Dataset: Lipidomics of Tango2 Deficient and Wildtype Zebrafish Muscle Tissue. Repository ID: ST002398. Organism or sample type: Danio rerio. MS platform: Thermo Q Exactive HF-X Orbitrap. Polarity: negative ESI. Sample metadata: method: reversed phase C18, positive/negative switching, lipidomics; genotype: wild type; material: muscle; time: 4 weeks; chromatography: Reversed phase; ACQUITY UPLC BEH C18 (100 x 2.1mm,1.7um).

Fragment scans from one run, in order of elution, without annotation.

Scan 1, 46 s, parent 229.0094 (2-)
mz	Relative
60.5688	2
80.9159	34
92.9950	2
99.9250	2
125.8725	11
142.9922	2
157.8626	5
181.8974	13
182.9541	3
184.8767	2
184.9235	2
185.0577	1
186.8737	1
188.9958	2
202.8867	5
204.8842	3
209.0034	3
218.7463	5
229.0098	100
246.9321	2

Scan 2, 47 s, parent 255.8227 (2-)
mz	Relative
219.8456	100

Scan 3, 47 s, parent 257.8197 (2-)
mz	Relative
219.8455	46
221.8425	100

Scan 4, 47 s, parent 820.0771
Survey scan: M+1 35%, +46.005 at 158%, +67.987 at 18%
mz	Relative
60.9121	32
112.1012	14
154.8656	16
240.0199	15
473.0841	15
643.5798	16
676.2916	15
820.0795	100

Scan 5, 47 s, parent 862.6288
mz	Relative
117.1140	19
213.0150	36
219.0311	100
746.0378	19

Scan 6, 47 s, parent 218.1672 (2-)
mz	Relative
127.8695	100
128.8781	7
159.8596	29
181.8973	5

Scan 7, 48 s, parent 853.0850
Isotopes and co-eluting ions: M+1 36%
mz	Relative
125.8408	21
173.9066	20
259.2737	20
453.2960	21
743.7279	24
853.0862	100

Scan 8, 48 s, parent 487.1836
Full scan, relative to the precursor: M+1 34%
mz	Relative
60.9183	12
73.0397	65
85.0395	6
173.0581	11
177.8102	5
200.1961	4
215.0585	74
259.1067	100
259.1347	8
301.1110	4
301.7105	9
423.0358	4
487.1835	59

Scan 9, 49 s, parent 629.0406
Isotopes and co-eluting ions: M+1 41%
mz	Relative
60.9141	3
60.9169	3
65.9880	1
214.9948	2
215.0219	7
215.0586	15
215.0900	3
490.2659	2
609.0339	3
629.0394	100

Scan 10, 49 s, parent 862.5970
mz	Relative
77.0413	15
83.0190	16
92.9152	19
129.9162	15
135.1442	18
178.0013	18
213.0158	35
217.0271	100
217.0532	24
234.1918	16
295.1685	18
635.6666	17
838.3210	19

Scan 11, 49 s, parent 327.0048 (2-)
mz	Relative
54.2662	2
56.8807	2
60.6433	4
62.1500	2
62.5468	2
69.6469	2
114.0051	2
131.6868	2
173.9341	2
193.5645	2
217.0181	14
228.6184	2
286.9916	12
302.3796	2
307.0019	25
327.0060	100

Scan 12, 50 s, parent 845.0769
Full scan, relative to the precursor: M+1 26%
mz	Relative
60.5520	58
60.5551	48
65.3645	34
67.7956	41
69.6493	35
70.3614	51
116.5934	40
141.2226	41
161.5018	38
173.4516	40
183.7734	40
219.3631	96
219.3882	100
235.7273	37
294.9613	39
334.9967	41
845.0732	80

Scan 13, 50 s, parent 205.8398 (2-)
mz	Relative
125.8725	100
157.8626	27
160.8416	28
161.8495	27

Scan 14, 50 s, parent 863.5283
mz	Relative
102.8909	8
213.0139	20
215.7789	100
301.7029	11
435.0189	10

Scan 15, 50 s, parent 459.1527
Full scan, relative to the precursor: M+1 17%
mz	Relative
245.0907	100
459.1515	35

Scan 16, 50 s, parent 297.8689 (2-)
mz	Relative
112.9850	6
125.8728	7
203.8753	6
217.4241	18
219.8456	44
242.9181	6
246.8695	21
260.8851	30
261.8931	100

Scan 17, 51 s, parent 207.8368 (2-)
mz	Relative
125.8725	54
127.8695	100
157.8626	14
159.8596	27
162.8387	40
163.8465	38
207.8372	6
215.9420	4

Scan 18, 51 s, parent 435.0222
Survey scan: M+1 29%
mz	Relative
55.9168	1
60.9216	2
327.0055	3
347.0121	3
371.0233	1
374.9863	1
395.0143	1
414.1976	1
415.0150	2
435.0234	100

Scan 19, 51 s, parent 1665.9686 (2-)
mz	Relative
218.0789	100
218.1039	65
315.8885	26
328.2872	27

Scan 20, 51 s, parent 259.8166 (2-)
mz	Relative
221.8426	100
223.8394	65

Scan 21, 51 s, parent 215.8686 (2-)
mz	Relative
125.8724	100
126.8805	7
157.8626	28
170.8705	4

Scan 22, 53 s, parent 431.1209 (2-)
mz	Relative
60.9153	10
70.0735	4
82.4585	4
122.8004	4
162.8384	5
171.0562	7
173.0579	35
187.0971	5
199.0373	65
231.0113	7
231.0752	100
301.6567	11
390.9943	6
411.0072	17
412.0126	8
431.1228	11

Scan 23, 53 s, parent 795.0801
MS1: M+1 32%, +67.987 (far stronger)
mz	Relative
186.8890	27
192.7926	28
219.2494	100
219.2758	50
470.4426	30
795.0738	94

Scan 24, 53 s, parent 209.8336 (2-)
mz	Relative
127.8695	100
129.8666	46
159.8598	22
161.8563	9
164.8358	36
165.8436	37
217.3026	10

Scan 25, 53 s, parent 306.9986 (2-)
mz	Relative
53.1861	3
60.9145	8
61.8589	3
62.0615	3
94.7811	3
96.9586	3
128.8450	3
139.2934	3
140.9947	3
167.6904	3
232.9314	3
266.9877	10
286.9930	25
301.6531	5
306.9996	100

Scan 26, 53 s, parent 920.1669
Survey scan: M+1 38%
mz	Relative
301.7042	100
328.9425	43
365.6989	42
602.7762	39

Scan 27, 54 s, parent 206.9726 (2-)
mz	Relative
75.0022	6
118.9923	52
125.8725	38
126.8727	4
127.8695	68
157.8626	10
159.8596	18
162.8385	28
162.9825	100
163.8465	31
206.9717	28
218.0485	4

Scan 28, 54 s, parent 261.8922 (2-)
mz	Relative
160.8419	8
184.8750	5
202.8878	8
210.8926	11
218.0379	10
219.8455	100
220.8531	10
223.8395	41
224.9096	7
225.8370	9
228.9025	23
242.9188	21
246.8693	36
261.8925	55
279.8573	12

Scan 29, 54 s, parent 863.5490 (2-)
mz	Relative
60.6177	23
60.6207	30
64.4289	18
67.3127	18
93.2693	18
96.3748	18
134.7612	17
213.0148	49
217.5006	100
269.8252	20
274.8747	20
330.0955	20
431.9543	18
542.5635	19
721.0981	20

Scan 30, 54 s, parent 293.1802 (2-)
mz	Relative
60.5729	3
96.9592	51
218.6720	3
218.6965	3
252.9895	3
272.9971	3
293.1798	100

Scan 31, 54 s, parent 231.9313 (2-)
mz	Relative
84.9379	11
99.9250	39
100.9328	12
115.9197	24
116.9278	17
127.8695	100
128.8776	12
129.9358	11
132.8673	12
134.0465	17
134.8649	19
141.9117	6
142.9437	13
143.9515	22
144.9230	9
147.9468	6
159.8595	28
168.0712	7
175.9414	40
181.8972	43
183.8938	6
185.9517	6
186.8733	8
186.9189	9
186.9350	20
187.9419	25
204.8842	16
218.6801	20

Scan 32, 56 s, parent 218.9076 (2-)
mz	Relative
60.5627	23
61.9873	35
127.8695	42
128.8698	32
129.8664	79
132.9896	16
160.8415	64
160.8595	15
161.8565	21
170.9870	28
174.9896	100
175.0373	24
178.9921	27
184.8761	32
198.9817	50
198.9998	27
201.8347	46
201.8789	27
202.8864	31

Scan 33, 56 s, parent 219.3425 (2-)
mz	Relative
127.8693	18
129.8666	100
160.8416	78
161.8565	28
174.9894	35
201.8348	69
201.8792	18

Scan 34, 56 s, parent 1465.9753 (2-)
mz	Relative
109.2413	21
126.1250	20
169.8438	23
218.7059	100
218.7233	18
492.2891	21
516.0168	23
782.6452	22

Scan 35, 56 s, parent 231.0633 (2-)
mz	Relative
60.9210	7
99.9247	11
115.9197	7
116.9275	7
125.8726	6
127.8698	30
132.8671	26
134.0463	5
140.9596	19
143.9511	5
147.0606	5
156.9548	23
159.0423	46
159.8591	5
167.0674	25
175.9416	14
181.8968	12
182.8967	7
184.9502	83
186.9339	7
187.0736	9
187.9412	8
190.9929	8
202.8869	4
204.8839	6
210.9811	7
210.9994	8
231.0640	100

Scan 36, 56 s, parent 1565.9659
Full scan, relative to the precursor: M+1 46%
mz	Relative
125.9833	36
184.5035	40
220.4956	44
389.8984	43
431.5164	49
710.7952	100
710.9430	72
1466.6514	47

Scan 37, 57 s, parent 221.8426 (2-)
mz	Relative
162.8387	4
176.8367	2
184.8764	1
186.8724	1
201.8790	1
202.8866	1
203.8321	1
203.8761	1
204.8840	1
221.8426	100

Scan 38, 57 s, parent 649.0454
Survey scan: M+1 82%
mz	Relative
95.8832	1
213.0151	2
215.1790	18
215.2056	5
327.0066	2
347.0122	2
349.3896	1
379.8770	2
389.1931	2
435.0232	18
580.0450	3
612.8176	2
629.0363	3
649.0467	100

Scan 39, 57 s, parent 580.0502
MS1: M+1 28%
mz	Relative
53.9909	1
60.9141	2
90.8909	1
95.9656	1
117.1566	1
222.8126	1
301.7185	1
351.6723	1
367.0356	9
491.0438	1
559.0349	1
560.0433	2
580.0505	100

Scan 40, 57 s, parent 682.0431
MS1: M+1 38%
mz	Relative
143.0107	18
213.0148	38
219.0123	19
229.0089	5
453.0336	100
650.0496	8
682.0433	44

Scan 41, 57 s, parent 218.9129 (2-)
mz	Relative
58.8528	15
60.5633	13
61.9872	19
127.8688	48
128.8697	37
129.8666	81
160.8415	73
160.8569	16
161.8563	27
170.9871	23
172.8831	21
174.9895	100
175.0369	22
178.9922	16
184.8772	19
198.9823	31
198.9994	26
200.8910	17
201.8343	53
201.8792	21
202.8876	25
237.8562	20

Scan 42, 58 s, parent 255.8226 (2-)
mz	Relative
219.8455	100

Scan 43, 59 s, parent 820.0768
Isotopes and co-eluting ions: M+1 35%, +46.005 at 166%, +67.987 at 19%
mz	Relative
60.9131	49
101.9343	19
149.1659	22
154.1946	21
161.0506	19
303.1039	21
308.3534	25
626.3751	24
702.3422	27
702.4764	29
820.0781	100

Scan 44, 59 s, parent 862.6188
mz	Relative
60.0169	24
113.0597	21
120.0533	19
213.0152	51
219.0302	100
333.0172	23

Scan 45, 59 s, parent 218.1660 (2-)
mz	Relative
127.8696	100
128.8781	7
159.8597	27
181.8972	5

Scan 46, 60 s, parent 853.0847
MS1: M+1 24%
mz	Relative
60.9187	29
213.0151	13
215.0417	62
215.0681	100
427.0831	11
853.0825	49

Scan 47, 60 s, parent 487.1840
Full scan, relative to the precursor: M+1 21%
mz	Relative
59.9194	5
73.0397	73
85.0404	6
173.0583	6
211.1332	5
259.1068	100
262.7714	5
363.1499	5
367.0922	5
487.1841	60

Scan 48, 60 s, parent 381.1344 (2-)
mz	Relative
51.3823	3
52.6176	3
55.4658	2
60.6231	4
60.6265	3
64.5573	3
67.7126	3
96.9590	10
147.5115	3
154.0532	10
162.8388	3
208.0753	12
217.4024	17
240.0663	9
269.3013	3
340.9903	6
360.9943	5
381.1346	100
403.7847	3

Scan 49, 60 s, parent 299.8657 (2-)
mz	Relative
60.6221	6
68.9948	12
112.9846	26
127.8694	7
217.3910	17
217.4171	6
219.8458	19
221.8423	37
246.8700	13
248.8659	21
253.8972	4
260.8853	10
261.8930	42
262.8822	26
263.8900	100
299.8655	5
301.6645	5

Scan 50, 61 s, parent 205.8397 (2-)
mz	Relative
125.8725	100
157.8626	27
160.8417	30
161.8495	28

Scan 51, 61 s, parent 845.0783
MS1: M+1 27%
mz	Relative
195.8396	28
197.8034	25
219.0172	100
247.8744	25
300.9417	27
317.8912	29
427.8391	28
437.8081	26
845.0692	72
